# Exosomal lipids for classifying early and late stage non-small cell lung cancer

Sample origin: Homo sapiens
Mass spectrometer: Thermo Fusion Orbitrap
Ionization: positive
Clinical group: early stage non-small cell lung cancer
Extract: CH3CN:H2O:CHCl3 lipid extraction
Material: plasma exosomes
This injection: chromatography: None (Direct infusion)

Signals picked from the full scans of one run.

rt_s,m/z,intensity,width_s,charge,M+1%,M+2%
429,448.350,3.2e4,108,-,-,-
429,533.341,3.2e4,54,-,-,-
434,193.159,4.0e4,140,-,-,-
434,582.465,3.9e4,92,-,-,-
434,582.416,3.3e4,32,-,-,-
439,760.585,3.1e5,54,-,-,-
439,442.301,4.4e4,145,-,-,-
439,333.204,4.2e4,75,-,-,-
439,568.406,3.3e4,65,-,-,-
445,267.159,5.0e4,156,-,-,-
445,640.603,3.9e4,97,-,-,-
450,368.883,5.6e4,59,-,-,-
450,447.904,4.7e4,178,-,-,-
450,703.867,4.6e4,151,-,-,-
450,651.866,4.4e4,59,-,-,-
450,618.406,3.6e4,32,-,-,-
455,431.917,5.5e4,48,-,-,-
455,696.847,4.0e4,70,-,-,-
455,295.190,3.9e4,172,-,-,-
455,678.902,3.4e4,43,-,-,-
455,719.854,3.2e4,59,-,-,-
466,784.585,9.8e4,27,-,-,-
466,321.315,3.4e4,43,-,-,-
472,684.803,4.1e4,70,-,-,-
472,630.804,3.4e4,38,-,-,-
472,528.912,3.2e4,48,-,-,-
477,663.856,3.8e4,38,-,-,-
482,708.820,5.4e4,194,-,-,-
482,515.891,4.6e4,162,-,-,-
482,460.924,3.8e4,102,-,-,-
488,832.563,3.7e4,70,-,-,-
493,760.585,3.4e5,145,-,-,-
493,784.585,1.3e5,48,-,-,-
493,421.259,5.8e4,81,-,-,-
493,688.630,4.9e4,286,-,-,-
493,693.410,4.5e4,81,-,-,-
493,376.298,4.0e4,32,-,-,-
493,853.726,3.5e4,86,-,-,-
493,716.661,3.3e4,38,-,-,-
499,505.174,4.7e4,54,-,-,-
499,806.508,4.6e4,259,-,-,-
499,336.927,3.8e4,70,-,-,-
499,558.349,3.8e4,59,-,-,-
499,674.614,3.7e4,48,-,-,-
499,739.651,3.4e4,38,-,-,-
504,499.905,6.2e4,162,-,-,-
504,686.200,3.6e4,43,-,-,-
504,674.593,3.2e4,48,-,-,-
509,696.438,4.2e4,216,-,-,-
509,242.248,3.9e4,70,-,-,-
509,368.425,3.7e4,97,-,-,-
515,789.620,4.2e4,97,-,-,-
515,214.253,3.9e4,54,-,-,-
515,355.220,3.9e4,113,-,-,-
520,530.861,5.0e4,129,-,-,-
520,410.856,4.7e4,48,-,-,-
520,846.755,4.1e4,92,-,-,-
520,854.584,3.6e4,75,-,-,-
520,427.378,3.3e4,27,-,-,-
525,354.895,3.3e4,48,-,-,-
531,173.450,1.1e5,65,-,-,-
531,372.105,4.2e4,307,-,-,-
531,618.406,3.8e4,48,-,-,-
531,698.255,3.7e4,92,-,-,-
531,714.536,3.5e4,32,-,-,-
536,411.222,5.4e4,221,-,-,-
536,669.180,5.2e4,259,-,-,-
536,240.152,5.0e4,275,-,-,-
536,281.175,4.8e4,183,-,-,-
536,879.530,4.4e4,108,-,-,-
536,290.296,4.1e4,280,-,-,-
536,287.222,4.0e4,54,-,-,-
536,186.149,3.9e4,145,-,-,-
536,545.456,3.8e4,70,-,-,-
536,901.805,3.5e4,43,-,-,-
536,335.223,3.4e4,38,-,-,-
542,583.879,6.8e4,264,-,-,-
542,635.880,6.4e4,178,-,-,-
542,562.816,5.8e4,167,-,-,-
542,628.859,5.8e4,178,-,-,-
542,629.862,5.6e4,59,-,-,-
542,368.883,5.4e4,59,-,-,-
542,678.902,5.4e4,43,-,-,-
542,610.915,5.2e4,216,-,-,-
542,668.870,5.1e4,43,-,-,-
542,750.793,4.6e4,70,-,-,-
542,762.819,4.6e4,48,-,-,-
542,737.167,3.8e4,27,-,-,-
542,596.899,3.6e4,59,-,-,-
542,369.199,3.2e4,43,-,-,-
547,784.584,9.9e4,32,-,-,-
547,709.136,5.5e4,172,-,-,-
547,340.348,4.2e4,38,-,-,-
552,616.816,4.7e4,113,-,-,-
552,697.849,3.8e4,38,-,-,-
552,762.592,3.3e4,32,-,-,-
558,873.774,4.5e4,65,-,-,-
563,216.923,1.3e5,178,-,-,-
563,478.844,5.3e4,151,-,-,-
563,336.927,4.8e4,32,-,-,-
563,528.912,4.7e4,59,-,-,-
563,548.828,4.2e4,81,-,-,-
563,204.084,3.4e4,54,-,-,-
563,505.174,3.3e4,54,-,-,-
569,362.926,4.3e5,162,-,-,-
569,492.884,5.2e4,59,-,-,-
574,424.897,4.2e4,75,-,-,-
574,628.383,3.9e4,38,-,-,-
574,600.883,3.6e4,81,-,-,-
574,551.217,3.5e4,86,-,-,-
579,784.585,9.6e4,32,-,-,-
579,534.312,5.2e4,48,-,-,-
579,432.238,4.4e4,43,-,-,-
590,907.713,4.8e4,275,-,-,-
590,739.650,4.2e4,75,-,-,-
590,199.133,4.1e4,97,-,-,-
590,200.201,3.8e4,43,-,-,-
590,220.182,3.5e4,75,-,-,-
590,237.185,3.2e4,48,-,-,-
596,280.162,4.3e4,75,-,-,-
596,853.726,4.0e4,70,-,-,-
601,340.357,3.4e4,65,-,-,-
606,219.138,3.3e4,38,-,-,-
612,640.603,3.4e4,59,-,-,-
